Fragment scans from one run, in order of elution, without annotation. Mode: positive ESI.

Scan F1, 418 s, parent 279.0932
mz: 87.004,92.886,103.006,111.021,122.890,149.059,165.110,167.050,172.908,178.868,194.976,200.944,205.037,219.038,223.116,232.973,250.971,261.026
Relative: 10,6,9,22,7,74,9,51,8,8,26,11,12,25,92,41,100,8

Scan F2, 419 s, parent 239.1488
mz: 88.034,89.073,98.027,132.989,136.887,177.099
Relative: 5,100,7,18,11,13

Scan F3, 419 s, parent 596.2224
mz: 91.084,105.064,149.002,158.842,167.158,220.956,239.087,269.205,280.923,281.748,283.198,285.202,286.110,299.005,302.008,305.365,307.349,316.942,327.036,340.876,344.830,354.772,355.201,359.207,371.145,379.113,413.825,415.073,429.009,430.235,492.190,503.151,504.193,519.036,519.341,579.278
Relative: 15,6,11,7,6,11,8,4,47,22,5,8,4,100,4,8,4,5,6,8,12,4,27,29,18,6,6,42,9,4,6,63,6,11,9,15

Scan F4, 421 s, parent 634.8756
mz: 90.939,158.980,175.039,226.884,237.026,278.263,295.203,362.931,431.008,452.711,467.239,471.179
Relative: 20,11,4,100,5,8,11,49,15,6,4,6

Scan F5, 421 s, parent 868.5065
mz: 146.971,329.255,330.071,364.693,449.987,522.373,559.766,568.570,585.869,594.145,595.590,596.008,617.561,618.574,688.060,741.562,741.903,742.247,742.586,800.024,800.568,801.670
Relative: 3,1,2,2,3,4,2,2,1,2,4,2,25,2,1,26,3,2,3,2,100,10

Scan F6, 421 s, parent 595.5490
mz: 76.978,81.100,91.049,92.981,95.028,97.024,105.079,109.118,116.871,119.015,121.072,122.105,123.107,130.952,132.988,134.089,135.044,145.166,147.168,148.042,149.135,157.019,158.982,159.990,161.101,173.011,174.024,175.025,191.213,260.899
Relative: 8,74,7,100,78,10,20,22,7,44,48,7,5,7,20,4,36,7,16,3,17,3,3,2,3,7,3,5,3,3

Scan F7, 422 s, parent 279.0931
mz: 56.895,80.893,86.915,90.983,127.066,129.148,143.128,148.998,164.800,167.045,172.068,195.118,201.006,205.181,215.009,218.935,219.269,223.021,233.247,251.009
Relative: 13,67,10,5,9,11,7,100,11,34,9,14,32,8,13,30,13,28,18,80

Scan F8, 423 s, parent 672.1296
mz: 89.040,91.042,105.020,133.091,147.044,165.109,175.172,177.121,221.052,223.184,224.995,226.942,267.277,269.075,283.224,287.155,299.329,329.021,339.008,341.081,356.848,357.216,359.045,383.056,415.047,419.192,432.993,447.290,458.676,461.008,466.942,512.497,534.867,549.041,636.999,639.315
Relative: 6,8,12,10,4,5,5,6,12,47,6,7,4,5,4,7,11,6,7,15,5,8,10,5,100,8,9,5,4,12,4,9,3,16,6,4

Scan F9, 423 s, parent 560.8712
mz: 91.027,159.013,221.033,225.051,288.885,356.989,366.787,381.153,477.462
Relative: 19,17,14,9,100,7,9,5,7

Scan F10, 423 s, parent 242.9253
mz: 68.989,79.063,106.959,109.020,137.064,141.018,142.895,160.884,178.065,189.919,198.207,202.105,215.218,216.177
Relative: 16,20,100,38,16,11,23,16,21,21,38,31,19,28

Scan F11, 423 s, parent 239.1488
mz: 89.058,98.999,104.866,133.126,140.877,142.181,150.833,171.152,175.144,179.083,197.043,221.265
Relative: 100,7,5,35,12,6,5,5,6,6,4,12

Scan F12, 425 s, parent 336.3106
mz: 59.991,88.999,90.999,107.024,128.889,150.987,158.892,170.922,186.899,188.780,193.078,227.072,318.062,319.305
Relative: 7,69,53,7,9,100,13,11,8,7,5,4,6,15

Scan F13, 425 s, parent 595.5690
mz: 77.006,78.975,79.943,81.023,82.078,83.092,91.014,93.074,95.096,97.086,105.005,107.078,107.973,109.111,110.063,111.023,119.054,120.157,121.140,122.020,123.066,131.172,132.146,135.138,136.153,137.081,147.164,149.071,158.966,161.091,174.860,187.010,195.009,201.140
Relative: 14,30,5,57,2,10,22,100,71,7,23,50,2,28,6,2,15,2,50,3,4,11,3,37,4,6,9,5,11,16,3,5,2,4

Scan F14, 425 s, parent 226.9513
mz: 54.992,80.910,84.970,90.956,121.078,126.038,139.038,144.023,145.107,158.980
Relative: 1,2,12,100,2,6,1,3,2,15

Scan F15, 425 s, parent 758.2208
mz: 148.876,163.992,184.053,187.042,221.181,225.213,227.047,281.061,284.877,298.921,341.118,355.031,355.379,359.074,360.960,379.425,384.909,414.895,415.383,418.817,429.031,429.454,430.862,443.012,489.168,502.077,502.925,617.463,741.396
Relative: 13,19,42,18,30,15,39,32,35,66,13,100,18,58,14,12,15,30,19,15,49,34,12,11,15,13,20,19,41

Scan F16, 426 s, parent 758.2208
mz: 221.097,248.970,264.960,281.022,285.066,298.975,341.056,355.030,414.775,415.196,429.064,429.388,429.842,493.384,502.136,503.018,503.440,504.102,553.679,572.825,573.351,587.893,617.495,623.072,631.933,634.767,672.674,684.902,689.789,690.249,690.659,712.814,715.501,723.691,734.671,741.427
Relative: 3,9,12,100,3,3,19,14,5,24,41,11,8,5,3,34,18,3,9,3,6,5,60,5,5,7,16,4,12,5,12,4,13,3,5,7

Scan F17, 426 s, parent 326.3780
mz: 99.060,100.877,135.884,154.057,175.028,183.130,187.041,210.172,224.227,245.308,258.747,284.923,291.093
Relative: 10,15,16,16,29,90,14,12,33,43,20,100,13

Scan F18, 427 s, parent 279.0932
mz: 56.980,86.957,90.863,149.028,153.028,163.069,164.930,167.084,172.995,176.932,194.971,201.197,219.062,223.079,232.784,251.025
Relative: 14,29,25,88,16,9,47,9,27,7,34,58,75,39,41,100

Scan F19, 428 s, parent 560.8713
mz: 91.002,158.806,174.084,177.040,189.042,204.925,216.214,220.956,287.120,288.855,289.307,310.747,356.097,356.826,373.406,378.924,425.011,488.400,491.511,515.075,515.414
Relative: 13,6,2,4,2,2,2,18,3,100,5,4,2,7,3,1,9,2,1,3,2

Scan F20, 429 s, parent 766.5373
mz: 303.201,359.118,410.779,476.867,486.478,488.395,492.881,493.798,500.448,502.510,503.588,504.374,506.380,518.445,519.597,520.292,563.072,583.488,595.505,596.445,596.909,597.504,598.017,630.106,630.831,640.703,681.928,695.388,695.882,698.581,698.897,705.574,707.567,709.088,714.892,718.742
Relative: 4,5,4,4,25,18,4,4,11,9,6,14,8,11,5,12,11,6,14,18,6,100,7,5,9,9,6,5,4,6,5,4,6,6,4,6

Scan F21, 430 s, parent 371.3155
mz: 71.064,72.950,90.931,101.003,111.017,113.097,129.129,147.106,259.008,268.178,269.030,283.866,354.902
Relative: 17,5,4,27,58,3,100,37,3,3,3,2,5

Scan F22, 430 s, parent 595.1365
mz: 103.923,104.915,107.044,159.106,223.043,224.898,242.789,254.969,281.029,281.804,283.134,296.986,298.293,299.000,299.694,300.060,306.817,315.142,322.843,354.977,355.429,355.941,371.016
Relative: 2,2,5,4,43,10,2,6,79,2,10,69,14,100,9,4,4,3,6,95,19,2,2

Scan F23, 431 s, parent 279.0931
mz: 57.005,58.949,81.011,83.003,86.990,91.013,95.038,147.029,148.832,149.145,159.018,164.947,166.929,172.934,180.932,194.992,214.977,219.079,220.123,223.094,233.064,250.920
Relative: 15,12,19,17,7,9,7,12,18,67,25,24,10,8,7,44,13,19,11,100,20,56

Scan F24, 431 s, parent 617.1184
mz: 91.017,123.920,222.875,224.049,225.054,227.088,264.988,281.044,282.062,283.943,284.298,284.794,285.169,286.124,288.301,297.932,298.308,299.006,300.040,301.137,301.992,303.131,303.952,312.102,355.321,355.785,356.122,356.965,357.942,358.946,360.099,433.947,440.805,469.271,538.850
Relative: 7,7,9,32,11,20,8,16,19,13,7,18,15,13,11,50,30,80,70,54,100,68,52,17,10,10,18,24,30,26,19,16,11,21,9

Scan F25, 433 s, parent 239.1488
mz: 89.008,123.039,177.140,180.896,196.812,206.916,221.067,224.869
Relative: 100,6,5,6,14,5,7,6

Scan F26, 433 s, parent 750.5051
mz: 154.898,226.827,398.830,538.685,567.416,595.452,691.527
Relative: 7,11,5,14,27,100,46

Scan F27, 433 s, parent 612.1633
mz: 223.064,281.051,297.082,299.062,355.070,371.101,373.080
Relative: 27,12,100,59,56,5,6

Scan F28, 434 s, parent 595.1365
mz: 91.078,105.138,132.927,223.022,225.036,231.217,255.098,262.997,265.015,281.083,281.915,285.062,297.056,297.907,299.061,299.717,302.335,304.271,313.377,314.007,322.755,353.368,355.116,357.114,371.199,372.992,401.236,412.689,414.758,429.803,458.884,477.320,526.707
Relative: 3,3,1,34,7,3,2,1,1,71,1,9,39,2,99,4,3,1,2,2,12,1,100,1,5,4,1,2,1,2,2,1,2

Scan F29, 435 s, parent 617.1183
mz: 133.086,223.072,224.110,225.010,226.013,227.080,227.929,268.925,281.212,281.943,282.799,284.281,285.194,299.070,300.130,301.002,302.118,302.780,303.259,303.937,308.360,356.250,357.060,358.092,360.105,362.799,376.039,376.997,418.413
Relative: 12,6,10,27,29,13,10,9,15,13,9,13,11,50,100,94,38,11,15,18,8,10,40,21,12,9,16,10,7

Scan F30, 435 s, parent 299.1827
mz: 203.232,239.057,240.254,258.200,281.048,281.863,282.951,284.017,285.056
Relative: 35,23,40,23,42,19,100,34,25

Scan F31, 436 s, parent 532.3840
mz: 89.123,133.090,165.031,226.211,226.862,233.036,252.741,271.072,277.236,280.886,309.353,321.236,321.737,365.218,371.188,396.652,403.230,453.486,515.290,515.743
Relative: 19,20,29,8,5,25,6,7,11,12,6,17,6,10,7,17,9,9,100,10

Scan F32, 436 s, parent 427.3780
mz: 85.094,111.031,128.153,129.039,146.864,184.922,202.833,222.994,244.896,251.257,269.228,287.057,290.945,316.140,343.809,391.061,409.063
Relative: 47,34,29,100,52,41,21,45,29,12,27,16,15,19,30,19,25

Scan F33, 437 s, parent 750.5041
mz: 118.973,148.987,274.143,298.756,343.019,352.778,437.017,567.479,595.417,595.909,615.120,691.275,691.648
Relative: 12,14,16,16,27,76,13,51,53,17,14,20,100

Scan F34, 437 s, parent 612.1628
mz: 91.057,147.099,147.106,223.063,225.042,227.021,268.978,281.051,283.030,285.009,297.082,299.061,355.070,373.081
Relative: 2,1,2,33,16,2,1,16,2,7,3,100,44,2

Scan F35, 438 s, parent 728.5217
mz: 227.201,327.343,354.984,369.112,402.947,427.309,429.081,440.920,442.374,456.824,459.185,462.966,472.979,473.436,474.262,476.150,487.320,489.033,493.351,524.866,566.324,571.477,583.215,592.571,602.658,605.612,627.263,635.275,638.860,639.689,659.917,660.591,668.600,693.256,706.832,711.530
Relative: 13,9,7,10,7,12,7,6,7,7,14,7,11,5,19,7,9,8,5,12,6,10,5,34,12,5,8,5,6,9,18,8,5,16,5,100

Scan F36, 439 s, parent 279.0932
mz: 80.982,100.937,146.890,148.968,165.127,167.036,177.885,194.898,201.158,219.123,223.070,233.070,250.790,251.096
Relative: 14,7,7,88,11,19,4,4,21,27,100,5,14,42

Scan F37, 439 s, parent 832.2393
mz: 249.008,267.082,280.944,299.945,341.160,355.049,356.140,372.652,401.009,424.993,429.049,429.400,485.727,503.010,503.316,561.310,572.940,577.203,628.783,632.330,639.348,644.951,672.411,673.188,717.498,748.422,763.431,763.806,764.634,784.571,797.757,807.917,809.135,810.083,815.572,815.941
Relative: 5,14,19,4,18,100,7,4,3,3,6,4,7,10,12,3,6,3,6,4,3,4,8,3,3,9,20,18,4,5,19,6,10,6,11,3

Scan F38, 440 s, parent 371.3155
mz: 73.044,83.038,101.007,111.065,129.016,131.018,133.110,147.035,147.824,177.231,192.824,223.054,240.743,242.077,284.939,285.717,339.857,353.989,354.891
Relative: 4,4,14,51,100,2,3,52,2,1,4,1,3,2,6,2,6,3,7

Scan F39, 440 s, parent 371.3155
mz: 111.081,129.068,133.149,147.020,177.054,221.228,227.987,229.014,234.821,240.271,241.139,259.141,259.762,260.172,264.967,265.309,268.195,283.241,288.748,302.822,303.154,310.951,326.030,326.928,327.267,329.214,330.095,353.274,354.212,355.013,355.670,356.277,362.119,362.894
Relative: 15,47,6,43,3,1,1,2,3,1,36,100,2,2,2,2,2,1,1,2,2,1,1,1,2,1,3,4,4,51,1,1,1,1

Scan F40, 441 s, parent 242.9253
mz: 86.920,97.088,99.084,102.046,106.971,113.103,121.009,125.102,134.965,137.082,141.934,151.047,158.838,159.908,165.183,169.069,173.120,178.970,182.993,198.151,199.129,202.147,215.111,220.164,226.110
Relative: 4,5,9,6,100,7,22,7,4,9,29,4,33,7,4,7,4,5,16,5,9,12,6,18,20

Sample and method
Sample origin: Komagataella phaffii
Acquired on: Orbitrap ID-X
Sample: material: yeast cells; method: reverse phase, positive mode, MSn (MS3) on Orbitrap ID-X
Title: Komagataella phaffii lipids RP IDX
Accession: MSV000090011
